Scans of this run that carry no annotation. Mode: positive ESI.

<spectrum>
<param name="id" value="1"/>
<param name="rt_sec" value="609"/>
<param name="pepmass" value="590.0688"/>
<mz_values>155.064 174.073 175.068 183.075 203.096 209.031 232.116 261.134 331.213 447.294 505.341 539.276 563.379 590.070</mz_values>
<intensity_values>1 2 2 1 2 1 2 1 1 1 2 1 1 100</intensity_values>
</spectrum>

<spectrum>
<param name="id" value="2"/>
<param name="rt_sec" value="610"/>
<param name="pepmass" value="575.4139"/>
<mz_values>87.046 108.087 115.075 117.092 137.107 157.123 166.131 175.135 233.175 389.255 447.299 505.336 563.381 575.420</mz_values>
<intensity_values>41 92 48 82 43 48 58 87 53 80 100 66 45 36</intensity_values>
</spectrum>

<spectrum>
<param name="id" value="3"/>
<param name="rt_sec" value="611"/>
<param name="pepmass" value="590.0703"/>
<mz_values>117.093 174.073 175.073 203.094 204.092 232.114 249.064 261.139 389.252 438.284 447.293 505.337 563.380 590.069</mz_values>
<intensity_values>1 3 2 2 2 2 3 2 1 1 2 2 1 100</intensity_values>
</spectrum>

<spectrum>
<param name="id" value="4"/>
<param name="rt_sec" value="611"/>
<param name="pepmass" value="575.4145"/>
<mz_values>99.082 108.086 115.077 117.092 137.106 157.123 166.129 175.134 331.211 389.256 447.296 505.341 563.385 575.420</mz_values>
<intensity_values>54 100 52 83 38 46 35 77 32 78 100 73 45 32</intensity_values>
</spectrum>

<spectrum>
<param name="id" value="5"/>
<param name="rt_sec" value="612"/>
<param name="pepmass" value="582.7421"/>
<mz_values>117.092 313.200 331.210 351.230 380.249 389.254 409.270 409.773 438.294 438.792 447.296 467.313 496.338 505.342</mz_values>
<intensity_values>40 44 34 38 46 100 88 46 70 43 97 54 41 60</intensity_values>
</spectrum>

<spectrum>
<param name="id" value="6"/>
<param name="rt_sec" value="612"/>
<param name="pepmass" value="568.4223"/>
<mz_values>59.053 79.066 87.045 99.081 108.087 115.077 117.092 118.094 157.123 175.135 233.176 282.284 310.319 367.270</mz_values>
<intensity_values>17 10 42 39 24 49 100 7 19 73 21 7 7 8</intensity_values>
</spectrum>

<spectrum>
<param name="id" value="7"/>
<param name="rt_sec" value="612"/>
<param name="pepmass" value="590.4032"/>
<mz_values>117.093 174.073 175.071 175.135 203.094 232.117 249.063 251.062 389.253 447.296 467.313 505.340 563.378 590.404</mz_values>
<intensity_values>1 2 2 1 2 2 2 1 2 2 1 2 2 100</intensity_values>
</spectrum>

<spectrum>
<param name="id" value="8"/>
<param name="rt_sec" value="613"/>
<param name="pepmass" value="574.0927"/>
<mz_values>87.046 99.082 108.087 115.077 117.092 137.108 157.123 166.128 175.135 233.176 389.254 447.297 505.338 563.383</mz_values>
<intensity_values>54 57 100 51 86 46 53 38 74 36 82 90 74 67</intensity_values>
</spectrum>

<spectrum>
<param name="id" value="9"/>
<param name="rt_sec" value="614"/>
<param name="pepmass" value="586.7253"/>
<mz_values>174.074 203.095 204.092 232.117 249.062 331.214 380.247 389.253 409.269 438.292 438.790 447.296 448.300 558.021</mz_values>
<intensity_values>100 60 40 63 43 44 42 77 67 52 53 84 45 61</intensity_values>
</spectrum>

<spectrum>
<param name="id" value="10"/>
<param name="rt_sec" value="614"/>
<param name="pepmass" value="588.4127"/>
<mz_values>117.094 155.079 174.075 175.071 203.092 232.116 233.112 249.060 261.137 365.151 447.304 505.339 558.017 586.053</mz_values>
<intensity_values>26 37 90 41 94 79 40 56 40 38 53 27 100 30</intensity_values>
</spectrum>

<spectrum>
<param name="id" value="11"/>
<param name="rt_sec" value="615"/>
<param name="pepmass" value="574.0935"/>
<mz_values>87.046 99.081 108.087 115.076 117.093 137.107 157.124 175.134 233.176 313.199 389.255 447.297 505.339 563.382</mz_values>
<intensity_values>62 24 100 55 79 48 69 85 30 29 85 82 80 48</intensity_values>
</spectrum>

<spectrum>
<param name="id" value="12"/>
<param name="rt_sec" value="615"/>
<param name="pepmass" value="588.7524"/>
<mz_values>117.091 155.081 174.073 175.070 175.136 203.094 204.093 232.114 249.057 251.060 261.138 447.293 558.021 586.053</mz_values>
<intensity_values>36 43 89 23 29 59 32 100 21 25 35 25 61 27</intensity_values>
</spectrum>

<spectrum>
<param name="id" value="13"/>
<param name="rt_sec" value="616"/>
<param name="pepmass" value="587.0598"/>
<mz_values>117.091 155.080 174.073 175.069 203.096 204.094 232.116 261.136 389.252 409.270 439.294 447.299 505.337 558.021</mz_values>
<intensity_values>41 41 37 56 59 42 67 48 71 33 34 39 40 100</intensity_values>
</spectrum>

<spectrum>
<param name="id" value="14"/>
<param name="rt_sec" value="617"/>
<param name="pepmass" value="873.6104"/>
<mz_values>175.134 447.309 621.419 737.517 822.566 873.608</mz_values>
<intensity_values>3 4 3 3 5 100</intensity_values>
</spectrum>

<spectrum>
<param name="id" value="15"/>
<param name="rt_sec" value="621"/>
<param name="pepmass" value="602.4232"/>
<mz_values>117.092 313.202 371.244 380.247 380.750 389.254 409.268 438.290 438.795 447.296 467.313 496.336 505.339 563.381</mz_values>
<intensity_values>37 36 35 47 37 69 100 56 44 93 71 52 50 45</intensity_values>
</spectrum>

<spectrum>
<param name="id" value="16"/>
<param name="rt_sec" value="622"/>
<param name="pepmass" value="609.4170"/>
<mz_values>117.093 155.081 174.073 203.093 232.113 233.177 249.065 380.249 389.256 409.267 447.300 505.340 563.370 609.416</mz_values>
<intensity_values>1 1 3 2 2 1 2 1 1 1 4 2 2 100</intensity_values>
</spectrum>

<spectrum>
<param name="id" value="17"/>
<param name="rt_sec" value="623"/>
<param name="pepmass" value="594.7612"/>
<mz_values>87.046 99.083 108.087 115.076 117.092 137.108 157.122 166.129 175.134 233.177 389.254 447.295 505.338 563.382</mz_values>
<intensity_values>54 39 100 56 90 50 58 44 85 38 66 84 58 53</intensity_values>
</spectrum>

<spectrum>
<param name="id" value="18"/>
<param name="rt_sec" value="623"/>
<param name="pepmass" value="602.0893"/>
<mz_values>117.092 175.134 313.201 351.228 380.249 389.253 409.268 438.291 438.792 447.295 467.312 467.815 496.329 505.339</mz_values>
<intensity_values>49 47 38 51 65 97 68 100 50 94 81 41 40 61</intensity_values>
</spectrum>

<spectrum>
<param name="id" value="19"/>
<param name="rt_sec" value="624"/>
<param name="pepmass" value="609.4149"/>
<mz_values>117.093 155.079 174.074 175.073 175.134 203.096 204.090 232.114 389.254 447.294 467.309 505.339 563.376 609.416</mz_values>
<intensity_values>1 1 2 1 1 2 1 2 2 2 1 1 2 100</intensity_values>
</spectrum>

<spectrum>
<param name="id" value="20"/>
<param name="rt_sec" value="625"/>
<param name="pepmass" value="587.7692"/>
<mz_values>79.063 87.045 99.082 108.088 115.076 117.092 137.110 157.123 175.133 233.177 291.221 367.271 558.021 586.053</mz_values>
<intensity_values>9 33 25 22 41 100 6 25 45 25 7 7 12 9</intensity_values>
</spectrum>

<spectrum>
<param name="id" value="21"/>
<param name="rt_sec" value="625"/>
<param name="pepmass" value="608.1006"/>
<mz_values>117.091 155.080 174.073 175.134 203.093 232.114 233.116 249.065 389.252 409.265 447.297 467.309 496.330 563.378</mz_values>
<intensity_values>46 56 100 42 91 83 43 40 42 43 63 46 40 56</intensity_values>
</spectrum>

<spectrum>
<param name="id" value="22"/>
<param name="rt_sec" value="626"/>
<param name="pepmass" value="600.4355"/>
<mz_values>117.092 313.201 371.243 380.248 380.749 389.253 409.270 409.773 438.292 438.792 447.296 467.313 496.334 505.338</mz_values>
<intensity_values>46 44 36 65 33 83 78 40 100 42 97 75 56 48</intensity_values>
</spectrum>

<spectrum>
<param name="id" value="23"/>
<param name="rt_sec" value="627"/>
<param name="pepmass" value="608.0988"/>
<mz_values>117.091 155.080 174.072 175.071 203.093 232.116 249.064 261.135 380.252 389.254 409.267 447.294 505.342 563.379</mz_values>
<intensity_values>53 58 100 56 78 70 55 56 55 73 62 67 74 61</intensity_values>
</spectrum>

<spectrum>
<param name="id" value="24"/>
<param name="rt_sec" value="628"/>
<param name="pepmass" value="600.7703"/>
<mz_values>117.091 175.135 351.228 380.249 389.255 409.269 409.774 438.291 438.793 447.296 467.313 496.333 505.339 525.355</mz_values>
<intensity_values>50 36 45 59 80 79 34 97 47 100 73 51 56 42</intensity_values>
</spectrum>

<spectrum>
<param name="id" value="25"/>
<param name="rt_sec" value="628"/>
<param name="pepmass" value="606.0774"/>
<mz_values>174.071 203.094 380.245 380.751 389.255 409.272 409.774 438.288 438.793 447.298 467.310 467.809 505.338 563.379</mz_values>
<intensity_values>65 73 69 65 81 66 65 61 74 100 67 49 78 65</intensity_values>
</spectrum>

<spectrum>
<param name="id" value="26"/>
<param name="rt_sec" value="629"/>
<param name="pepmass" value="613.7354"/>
<mz_values>99.081 117.090 209.034 307.104 313.200 423.196 447.289 505.336 563.380 609.761 610.083 610.420 610.753 611.087</mz_values>
<intensity_values>4 5 4 5 4 3 6 6 6 7 58 100 50 16</intensity_values>
</spectrum>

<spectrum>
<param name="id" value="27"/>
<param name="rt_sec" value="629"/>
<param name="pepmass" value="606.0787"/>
<mz_values>174.073 232.114 261.138 380.246 389.249 409.268 409.773 438.293 438.789 447.298 448.302 467.319 467.805 563.381</mz_values>
<intensity_values>84 71 69 56 85 64 78 82 51 100 68 72 55 60</intensity_values>
</spectrum>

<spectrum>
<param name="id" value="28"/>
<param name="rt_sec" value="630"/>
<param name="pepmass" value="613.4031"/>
<mz_values>87.047 117.090 175.134 233.170 247.048 447.293 505.333 563.374 609.418 609.750 610.085 610.419 610.755 611.088</mz_values>
<intensity_values>2 2 3 2 2 3 3 3 4 44 100 48 17 5</intensity_values>
</spectrum>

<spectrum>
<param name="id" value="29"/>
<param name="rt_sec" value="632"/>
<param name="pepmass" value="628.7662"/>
<mz_values>203.094 232.117 247.051 351.229 387.234 409.264 409.769 438.293 445.270 447.295 467.308 525.360 621.431 628.763</mz_values>
<intensity_values>3 2 2 2 2 2 2 4 2 4 2 2 2 100</intensity_values>
</spectrum>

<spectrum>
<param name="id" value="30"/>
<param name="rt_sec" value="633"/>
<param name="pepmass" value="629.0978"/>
<mz_values>174.071 261.138 371.249 380.252 389.258 409.271 438.288 445.278 447.298 496.335 505.341 563.381 621.430 629.097</mz_values>
<intensity_values>1 2 2 2 2 2 1 1 2 1 2 2 3 100</intensity_values>
</spectrum>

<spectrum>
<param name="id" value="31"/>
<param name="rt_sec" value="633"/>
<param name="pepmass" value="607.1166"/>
<mz_values>87.046 99.082 101.099 108.086 115.076 117.091 118.094 157.126 174.075 175.134 203.093 233.176 389.258 563.377</mz_values>
<intensity_values>47 19 18 24 41 100 22 33 18 69 16 35 23 21</intensity_values>
</spectrum>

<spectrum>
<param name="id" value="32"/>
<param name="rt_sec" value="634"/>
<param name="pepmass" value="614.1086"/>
<mz_values>87.045 99.082 108.087 115.076 117.093 137.107 157.122 175.135 233.176 389.254 445.284 447.294 505.338 563.377</mz_values>
<intensity_values>26 30 100 34 69 39 34 74 32 49 27 60 48 42</intensity_values>
</spectrum>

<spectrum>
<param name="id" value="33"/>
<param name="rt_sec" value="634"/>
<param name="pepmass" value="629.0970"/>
<mz_values>174.073 186.126 204.096 286.883 389.253 409.270 438.292 447.296 467.310 505.343 563.384 564.385 621.422 629.097</mz_values>
<intensity_values>1 1 1 2 2 1 2 2 2 2 2 1 2 100</intensity_values>
</spectrum>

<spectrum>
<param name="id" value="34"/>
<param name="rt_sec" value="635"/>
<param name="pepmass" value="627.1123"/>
<mz_values>174.073 203.094 232.111 389.253 409.268 438.290 447.299 505.336 542.020 563.380 621.430 623.034 624.037 625.037</mz_values>
<intensity_values>7 11 7 13 9 7 13 9 9 9 9 8 100 11</intensity_values>
</spectrum>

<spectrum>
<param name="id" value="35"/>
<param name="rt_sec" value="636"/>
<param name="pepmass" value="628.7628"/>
<mz_values>117.093 174.074 203.094 232.113 249.068 380.253 389.254 438.288 447.299 467.309 505.339 563.383 621.423 628.763</mz_values>
<intensity_values>2 3 2 2 2 2 3 2 3 2 2 2 2 100</intensity_values>
</spectrum>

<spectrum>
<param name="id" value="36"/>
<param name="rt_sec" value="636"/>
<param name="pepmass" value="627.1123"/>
<mz_values>174.073 203.094 232.116 261.136 389.256 409.268 447.296 467.309 505.333 563.381 621.420 623.033 624.038 625.043</mz_values>
<intensity_values>9 11 14 8 10 9 16 13 11 12 10 11 100 14</intensity_values>
</spectrum>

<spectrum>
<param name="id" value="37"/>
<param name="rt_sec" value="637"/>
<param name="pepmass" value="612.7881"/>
<mz_values>87.046 99.082 108.087 115.076 117.092 137.108 157.123 166.129 175.134 233.177 389.253 447.297 505.337 563.384</mz_values>
<intensity_values>31 38 100 37 80 43 61 33 79 49 48 55 50 53</intensity_values>
</spectrum>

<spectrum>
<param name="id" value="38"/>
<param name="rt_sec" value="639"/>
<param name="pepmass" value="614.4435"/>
<mz_values>87.045 99.081 108.087 115.077 117.092 137.108 157.124 166.129 175.134 233.176 389.254 447.298 505.340 563.380</mz_values>
<intensity_values>49 29 100 32 64 41 44 38 51 33 52 57 45 41</intensity_values>
</spectrum>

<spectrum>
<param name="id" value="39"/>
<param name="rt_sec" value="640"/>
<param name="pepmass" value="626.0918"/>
<mz_values>203.096 389.252 409.269 447.296 478.994 505.338 540.008 541.012 559.024 563.380 621.421 622.034 623.036 624.038</mz_values>
<intensity_values>2 3 3 3 3 3 3 9 3 2 3 10 100 21</intensity_values>
</spectrum>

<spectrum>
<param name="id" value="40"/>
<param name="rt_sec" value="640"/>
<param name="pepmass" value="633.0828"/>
<mz_values>247.052 288.880 447.300 481.233 505.345 563.380 621.422 628.769 629.097 629.433 629.768 630.101 630.435 630.769</mz_values>
<intensity_values>3 3 4 3 3 3 5 4 15 91 100 50 16 5</intensity_values>
</spectrum>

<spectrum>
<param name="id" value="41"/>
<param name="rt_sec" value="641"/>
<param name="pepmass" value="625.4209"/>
<mz_values>331.956 393.973 413.979 415.975 455.991 475.998 477.993 540.009 541.012 558.020 622.033 623.035</mz_values>
<intensity_values>1 2 2 2 2 2 4 11 2 4 100 25</intensity_values>
</spectrum>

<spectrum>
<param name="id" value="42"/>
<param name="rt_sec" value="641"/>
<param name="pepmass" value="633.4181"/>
<mz_values>175.132 249.065 286.885 447.300 505.344 563.392 621.421 622.424 629.431 629.763 630.101 630.436 630.762 633.426</mz_values>
<intensity_values>8 8 8 8 14 10 15 8 18 97 100 27 10 13</intensity_values>
</spectrum>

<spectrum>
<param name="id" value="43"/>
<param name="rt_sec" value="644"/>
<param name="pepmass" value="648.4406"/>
<mz_values>174.073 204.089 233.115 337.105 338.110 371.238 389.259 438.282 467.314 496.330 505.332 563.384 648.444</mz_values>
<intensity_values>8 4 4 87 17 4 4 5 4 4 5 4 100</intensity_values>
</spectrum>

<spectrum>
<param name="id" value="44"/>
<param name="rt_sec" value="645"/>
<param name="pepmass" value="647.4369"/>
<mz_values>117.093 174.073 261.131 262.134 337.107 338.111 387.241 389.256 445.278 467.312 481.238 505.340 563.373 647.435</mz_values>
<intensity_values>14 8 7 11 100 8 7 9 9 8 7 7 11 90</intensity_values>
</spectrum>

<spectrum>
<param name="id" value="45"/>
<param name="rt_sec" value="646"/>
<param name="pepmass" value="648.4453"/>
<mz_values>175.138 204.092 232.119 337.106 338.111 438.294 447.301 467.313 554.367 561.367 563.383 619.396 621.428 648.442</mz_values>
<intensity_values>2 3 2 37 5 3 3 4 2 2 3 2 3 100</intensity_values>
</spectrum>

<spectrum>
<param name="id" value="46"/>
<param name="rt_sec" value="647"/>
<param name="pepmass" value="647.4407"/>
<mz_values>115.076 174.070 232.113 337.108 387.238 389.252 409.265 409.779 438.292 467.313 563.377 564.381 621.422 647.437</mz_values>
<intensity_values>5 6 7 35 5 9 8 5 10 7 7 5 11 100</intensity_values>
</spectrum>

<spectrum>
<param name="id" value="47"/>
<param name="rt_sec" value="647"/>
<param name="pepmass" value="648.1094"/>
<mz_values>117.092 174.072 337.107 338.109 380.251 389.253 409.269 438.291 447.297 467.310 496.329 505.331 563.377 648.109</mz_values>
<intensity_values>2 2 15 2 2 2 3 2 3 3 2 2 2 100</intensity_values>
</spectrum>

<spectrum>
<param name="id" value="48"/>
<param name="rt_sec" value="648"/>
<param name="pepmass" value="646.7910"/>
<mz_values>174.073 337.106 351.232 380.249 389.252 409.269 438.293 438.799 447.298 467.310 496.333 505.333 563.380 621.425</mz_values>
<intensity_values>23 100 24 25 43 32 26 24 41 28 25 31 39 35</intensity_values>
</spectrum>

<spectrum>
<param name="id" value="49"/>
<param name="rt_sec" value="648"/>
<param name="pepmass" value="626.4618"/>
<mz_values>117.092 175.133 415.973 477.000 477.994 478.993 540.012 541.012 542.009 559.024 622.031 623.035 623.375 624.038</mz_values>
<intensity_values>4 2 2 2 2 3 2 10 2 2 3 100 3 28</intensity_values>
</spectrum>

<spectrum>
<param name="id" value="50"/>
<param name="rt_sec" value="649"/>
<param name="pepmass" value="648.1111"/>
<mz_values>174.074 337.106 380.252 389.256 409.271 409.771 438.292 447.295 467.308 496.336 505.335 563.380 621.419 648.110</mz_values>
<intensity_values>2 7 3 4 2 2 3 2 3 2 4 2 3 100</intensity_values>
</spectrum>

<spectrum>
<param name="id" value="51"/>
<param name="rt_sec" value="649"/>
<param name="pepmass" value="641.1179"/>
<mz_values>117.092 175.134 351.224 380.247 389.256 409.269 438.293 447.294 467.310 496.333 505.339 525.355 563.383 638.428</mz_values>
<intensity_values>50 39 43 73 78 100 69 74 80 63 65 43 40 42</intensity_values>
</spectrum>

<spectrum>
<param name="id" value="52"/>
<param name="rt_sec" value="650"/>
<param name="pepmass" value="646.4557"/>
<mz_values>117.092 337.109 380.250 389.255 409.270 438.294 438.792 447.296 467.313 496.334 505.337 525.350 563.380 621.420</mz_values>
<intensity_values>53 55 41 77 57 87 53 100 39 50 62 38 67 65</intensity_values>
</spectrum>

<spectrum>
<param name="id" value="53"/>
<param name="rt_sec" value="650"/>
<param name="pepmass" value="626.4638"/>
<mz_values>117.092 175.133 393.971 415.976 456.998 477.999 478.998 540.007 541.014 542.011 559.023 622.033 623.035 624.037</mz_values>
<intensity_values>6 3 2 2 2 2 3 2 11 2 3 3 100 26</intensity_values>
</spectrum>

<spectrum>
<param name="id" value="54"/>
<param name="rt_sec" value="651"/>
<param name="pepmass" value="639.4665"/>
<mz_values>117.092 175.135 380.248 389.253 409.271 438.291 438.795 447.297 467.312 467.815 496.332 505.339 525.354 563.381</mz_values>
<intensity_values>56 43 81 90 81 92 46 100 96 43 49 66 51 50</intensity_values>
</spectrum>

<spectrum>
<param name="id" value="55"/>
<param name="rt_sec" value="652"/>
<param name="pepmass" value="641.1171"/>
<mz_values>117.092 380.247 389.252 409.269 409.772 438.291 438.791 447.295 467.311 467.815 496.330 505.336 525.353 563.380</mz_values>
<intensity_values>61 70 77 99 50 100 52 89 92 44 53 59 42 45</intensity_values>
</spectrum>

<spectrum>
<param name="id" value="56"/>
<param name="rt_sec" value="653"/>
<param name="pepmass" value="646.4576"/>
<mz_values>117.091 232.114 337.109 380.250 389.257 409.270 438.289 447.295 467.311 467.814 496.333 505.338 563.379 621.422</mz_values>
<intensity_values>65 42 49 100 58 90 85 94 77 45 57 81 85 83</intensity_values>
</spectrum>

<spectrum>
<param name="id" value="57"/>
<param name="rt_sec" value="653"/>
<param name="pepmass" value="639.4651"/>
<mz_values>117.092 175.134 380.247 389.255 409.270 438.291 438.793 447.295 467.311 467.813 496.334 496.836 505.339 563.380</mz_values>
<intensity_values>49 44 67 66 100 97 49 76 90 51 61 36 50 47</intensity_values>
</spectrum>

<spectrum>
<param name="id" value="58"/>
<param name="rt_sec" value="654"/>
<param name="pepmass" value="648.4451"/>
<mz_values>313.202 337.106 380.248 389.253 409.272 438.292 447.295 467.311 496.331 505.340 525.353 563.380 621.419 648.445</mz_values>
<intensity_values>2 4 2 3 2 2 3 2 1 3 1 2 3 100</intensity_values>
</spectrum>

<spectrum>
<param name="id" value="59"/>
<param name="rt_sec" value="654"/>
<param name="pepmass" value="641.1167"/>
<mz_values>371.243 380.248 389.255 409.269 409.771 438.289 438.791 447.294 467.311 467.814 496.334 505.337 563.383 621.421</mz_values>
<intensity_values>45 82 77 99 55 99 52 100 87 51 69 55 44 45</intensity_values>
</spectrum>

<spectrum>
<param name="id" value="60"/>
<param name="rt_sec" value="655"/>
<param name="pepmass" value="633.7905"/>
<mz_values>87.045 108.087 115.077 117.092 137.107 157.122 166.130 175.134 233.175 389.252 447.297 505.338 563.377 621.423</mz_values>
<intensity_values>36 100 48 65 64 44 37 59 38 44 69 56 52 45</intensity_values>
</spectrum>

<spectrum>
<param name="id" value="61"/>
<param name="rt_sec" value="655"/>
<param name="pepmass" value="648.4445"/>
<mz_values>117.093 186.126 337.108 380.247 389.250 409.269 438.290 447.296 467.312 496.334 505.339 563.382 621.421 648.445</mz_values>
<intensity_values>2 1 4 1 2 2 3 4 2 2 4 2 3 100</intensity_values>
</spectrum>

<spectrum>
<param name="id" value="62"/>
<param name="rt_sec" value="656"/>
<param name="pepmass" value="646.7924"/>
<mz_values>117.092 337.107 380.247 389.253 409.269 438.292 438.794 447.295 467.313 496.331 505.336 525.354 563.379 621.424</mz_values>
<intensity_values>47 52 80 84 64 75 46 100 71 54 90 47 75 93</intensity_values>
</spectrum>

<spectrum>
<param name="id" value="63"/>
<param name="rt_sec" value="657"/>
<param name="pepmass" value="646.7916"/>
<mz_values>117.091 175.133 232.115 337.107 380.248 389.254 409.269 438.292 447.297 467.312 496.332 505.338 563.380 621.421</mz_values>
<intensity_values>61 54 52 48 65 76 83 72 100 89 57 77 76 75</intensity_values>
</spectrum>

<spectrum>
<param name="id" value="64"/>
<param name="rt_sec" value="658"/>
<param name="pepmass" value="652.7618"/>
<mz_values>117.093 174.075 307.104 337.105 338.110 389.254 447.293 563.381 621.424 648.778 649.111 649.449 649.784 650.118</mz_values>
<intensity_values>7 6 5 70 12 6 6 10 5 19 100 84 37 6</intensity_values>
</spectrum>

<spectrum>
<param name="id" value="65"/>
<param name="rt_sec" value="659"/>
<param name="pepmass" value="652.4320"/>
<mz_values>115.079 117.092 209.038 337.107 338.111 447.293 505.335 563.380 648.105 648.448 648.778 649.115 649.445 649.779</mz_values>
<intensity_values>3 4 3 44 10 3 4 5 3 14 92 100 45 10</intensity_values>
</spectrum>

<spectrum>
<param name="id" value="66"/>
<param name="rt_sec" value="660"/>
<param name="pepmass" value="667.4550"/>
<mz_values>99.081 117.093 174.070 203.094 232.114 365.139 379.237 380.249 389.248 438.292 447.293 467.308 621.424 667.456</mz_values>
<intensity_values>2 3 3 2 4 3 3 2 5 3 4 6 3 100</intensity_values>
</spectrum>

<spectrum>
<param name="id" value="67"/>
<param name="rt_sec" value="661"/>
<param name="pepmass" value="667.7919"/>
<mz_values>117.092 175.136 365.140 380.244 389.254 409.276 438.291 447.291 467.309 505.340 563.381 584.401 621.416 667.789</mz_values>
<intensity_values>3 2 3 3 4 3 3 6 4 3 4 2 4 100</intensity_values>
</spectrum>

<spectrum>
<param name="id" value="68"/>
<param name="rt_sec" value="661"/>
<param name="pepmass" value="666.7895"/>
<mz_values>157.123 351.227 365.139 380.248 389.255 409.271 438.289 447.297 467.303 505.336 525.354 563.377 621.422 666.784</mz_values>
<intensity_values>7 7 9 7 8 8 10 7 7 9 8 8 7 100</intensity_values>
</spectrum>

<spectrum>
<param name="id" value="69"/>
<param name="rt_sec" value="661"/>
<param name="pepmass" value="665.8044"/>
<mz_values>351.226 387.232 389.253 409.270 438.289 438.791 447.294 467.312 496.324 505.339 525.350 525.857 563.386 621.418</mz_values>
<intensity_values>54 52 75 100 55 48 76 57 52 81 50 47 73 89</intensity_values>
</spectrum>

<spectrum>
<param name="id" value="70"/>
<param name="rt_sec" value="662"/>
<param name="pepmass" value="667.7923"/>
<mz_values>380.248 389.254 409.269 438.289 438.788 447.296 467.311 467.812 505.335 525.351 563.375 621.411 622.423 667.791</mz_values>
<intensity_values>3 3 3 2 2 3 4 2 3 2 3 2 2 100</intensity_values>
</spectrum>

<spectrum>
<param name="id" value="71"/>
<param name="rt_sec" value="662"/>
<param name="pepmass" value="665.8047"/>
<mz_values>117.091 331.214 380.248 389.254 409.273 438.293 447.296 467.310 467.810 496.332 505.341 525.349 563.380 621.425</mz_values>
<intensity_values>58 44 69 78 66 88 62 89 47 63 79 50 73 100</intensity_values>
</spectrum>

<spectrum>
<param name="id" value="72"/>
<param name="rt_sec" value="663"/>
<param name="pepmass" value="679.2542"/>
<mz_values>270.870 288.881 337.105 338.111 365.139 366.140 367.142 677.419</mz_values>
<intensity_values>3 5 41 12 100 22 3 6</intensity_values>
</spectrum>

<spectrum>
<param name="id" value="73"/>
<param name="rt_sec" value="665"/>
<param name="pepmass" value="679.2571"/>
<mz_values>270.869 288.881 290.885 337.107 338.111 365.138 366.139 367.142 448.306 505.339 563.380 677.417</mz_values>
<intensity_values>3 3 2 42 8 100 19 3 3 3 3 6</intensity_values>
</spectrum>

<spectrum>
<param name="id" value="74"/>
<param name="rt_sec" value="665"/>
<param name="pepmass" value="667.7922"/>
<mz_values>117.091 371.240 380.249 389.253 409.270 438.292 447.297 467.311 467.812 496.335 505.338 563.379 621.421 667.791</mz_values>
<intensity_values>2 2 2 3 4 3 4 4 2 3 2 3 2 100</intensity_values>
</spectrum>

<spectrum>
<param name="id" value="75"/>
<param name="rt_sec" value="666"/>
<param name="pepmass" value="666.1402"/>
<mz_values>203.095 380.247 380.752 389.253 409.271 438.292 438.793 447.296 467.310 496.333 505.337 525.354 563.379 621.421</mz_values>
<intensity_values>47 64 43 76 74 97 44 96 72 61 70 56 64 100</intensity_values>
</spectrum>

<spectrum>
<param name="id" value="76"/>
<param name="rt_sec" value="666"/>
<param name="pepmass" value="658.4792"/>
<mz_values>117.093 175.134 351.225 371.242 380.248 389.252 409.270 438.289 438.791 447.295 467.310 496.333 505.340 525.349</mz_values>
<intensity_values>52 55 45 49 84 81 93 100 52 95 82 88 55 55</intensity_values>
</spectrum>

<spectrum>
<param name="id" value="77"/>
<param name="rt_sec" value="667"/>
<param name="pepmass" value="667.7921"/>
<mz_values>117.091 380.246 389.255 409.268 438.290 438.795 447.298 467.311 496.330 505.340 525.355 563.378 621.422 667.792</mz_values>
<intensity_values>2 2 3 3 4 2 3 4 3 3 2 3 3 100</intensity_values>
</spectrum>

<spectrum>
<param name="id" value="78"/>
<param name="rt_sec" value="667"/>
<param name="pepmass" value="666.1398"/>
<mz_values>117.093 380.246 389.255 409.270 409.774 438.291 438.796 447.294 467.314 496.330 505.338 525.353 563.381 621.421</mz_values>
<intensity_values>49 71 91 71 40 89 44 100 72 54 73 40 76 79</intensity_values>
</spectrum>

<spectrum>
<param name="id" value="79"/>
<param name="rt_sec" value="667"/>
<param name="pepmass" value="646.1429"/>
<mz_values>87.046 99.082 101.097 108.086 115.076 117.090 157.125 175.133 203.093 233.172 337.106 380.247 448.295 621.423</mz_values>
<intensity_values>20 21 18 26 65 100 36 97 23 35 69 19 22 27</intensity_values>
</spectrum>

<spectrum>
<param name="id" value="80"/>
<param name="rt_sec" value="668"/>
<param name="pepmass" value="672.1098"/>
<mz_values>286.887 307.097 447.294 505.335 563.377 599.309 621.423 667.794 668.126 668.460 668.795 669.128 669.460 672.111</mz_values>
<intensity_values>6 5 5 5 6 5 6 6 17 100 72 31 11 6</intensity_values>
</spectrum>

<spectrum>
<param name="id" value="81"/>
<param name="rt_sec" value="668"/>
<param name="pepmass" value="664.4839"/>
<mz_values>117.092 351.227 380.250 389.254 409.268 438.291 438.791 447.296 467.311 467.813 496.333 505.339 563.377 621.419</mz_values>
<intensity_values>52 54 62 68 61 100 51 78 78 42 66 59 71 45</intensity_values>
</spectrum>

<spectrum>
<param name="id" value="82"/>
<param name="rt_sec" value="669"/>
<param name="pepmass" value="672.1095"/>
<mz_values>174.075 307.103 423.188 481.232 505.340 563.378 621.430 667.799 668.125 668.460 668.796 669.131 669.471 672.111</mz_values>
<intensity_values>6 5 5 5 5 5 6 8 21 100 67 28 5 4</intensity_values>
</spectrum>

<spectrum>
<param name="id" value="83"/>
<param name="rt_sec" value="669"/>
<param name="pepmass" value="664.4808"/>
<mz_values>117.092 380.245 389.252 409.270 438.290 438.791 447.297 467.314 467.815 496.331 496.833 505.338 563.380 621.421</mz_values>
<intensity_values>52 75 94 97 90 48 100 90 48 61 46 73 74 67</intensity_values>
</spectrum>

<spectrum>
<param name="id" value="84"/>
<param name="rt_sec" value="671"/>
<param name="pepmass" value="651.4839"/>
<mz_values>87.045 108.086 115.076 117.092 137.107 157.122 166.129 175.134 233.178 337.105 447.295 505.339 648.112 648.442</mz_values>
<intensity_values>19 54 21 31 24 23 29 35 20 100 31 30 26 37</intensity_values>
</spectrum>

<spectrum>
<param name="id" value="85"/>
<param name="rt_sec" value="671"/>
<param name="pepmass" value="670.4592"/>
<mz_values>667.115 667.457 667.792 668.126 668.461 668.794</mz_values>
<intensity_values>2 95 100 70 31 10</intensity_values>
</spectrum>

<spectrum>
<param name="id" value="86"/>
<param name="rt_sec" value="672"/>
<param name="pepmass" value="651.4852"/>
<mz_values>108.087 115.075 117.092 137.108 157.124 166.130 175.133 233.176 337.106 338.106 389.254 447.297 505.339 563.378</mz_values>
<intensity_values>44 19 42 27 27 17 32 18 100 18 26 28 22 22</intensity_values>
</spectrum>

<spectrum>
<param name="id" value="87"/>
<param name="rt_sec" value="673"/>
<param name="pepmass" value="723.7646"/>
<mz_values>663.534 667.458 667.793 668.064 668.127 668.461 668.796 669.127</mz_values>
<intensity_values>4 83 100 4 65 30 7 5</intensity_values>
</spectrum>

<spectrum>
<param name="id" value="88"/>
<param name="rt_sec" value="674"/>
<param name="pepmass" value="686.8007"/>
<mz_values>115.075 175.069 232.115 290.158 337.106 350.223 380.254 409.264 438.288 447.287 621.423 667.790 679.468 686.804</mz_values>
<intensity_values>4 5 5 4 15 6 6 7 4 6 7 4 5 100</intensity_values>
</spectrum>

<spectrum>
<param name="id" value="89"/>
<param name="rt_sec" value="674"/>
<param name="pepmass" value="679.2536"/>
<mz_values>175.135 313.203 337.105 338.111 365.138 366.144 389.252 409.264 409.768 438.288 676.789 677.125 677.411 677.458</mz_values>
<intensity_values>5 5 44 10 100 29 8 6 5 7 33 27 12 29</intensity_values>
</spectrum>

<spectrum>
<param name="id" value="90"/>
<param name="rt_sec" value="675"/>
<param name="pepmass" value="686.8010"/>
<mz_values>115.075 337.106 371.243 408.263 409.267 438.791 447.293 505.344 525.353 563.382 621.420 679.462 680.469 686.802</mz_values>
<intensity_values>3 4 3 3 7 3 6 4 4 3 4 5 3 100</intensity_values>
</spectrum>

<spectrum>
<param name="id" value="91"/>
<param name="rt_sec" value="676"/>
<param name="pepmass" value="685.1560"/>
<mz_values>174.072 175.136 337.109 380.252 389.255 409.267 438.289 438.786 445.278 447.297 496.331 505.346 563.374 679.462</mz_values>
<intensity_values>53 62 67 65 69 100 73 57 60 87 60 64 61 62</intensity_values>
</spectrum>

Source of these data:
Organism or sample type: Homo sapiens
Mass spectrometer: maXis
Preparation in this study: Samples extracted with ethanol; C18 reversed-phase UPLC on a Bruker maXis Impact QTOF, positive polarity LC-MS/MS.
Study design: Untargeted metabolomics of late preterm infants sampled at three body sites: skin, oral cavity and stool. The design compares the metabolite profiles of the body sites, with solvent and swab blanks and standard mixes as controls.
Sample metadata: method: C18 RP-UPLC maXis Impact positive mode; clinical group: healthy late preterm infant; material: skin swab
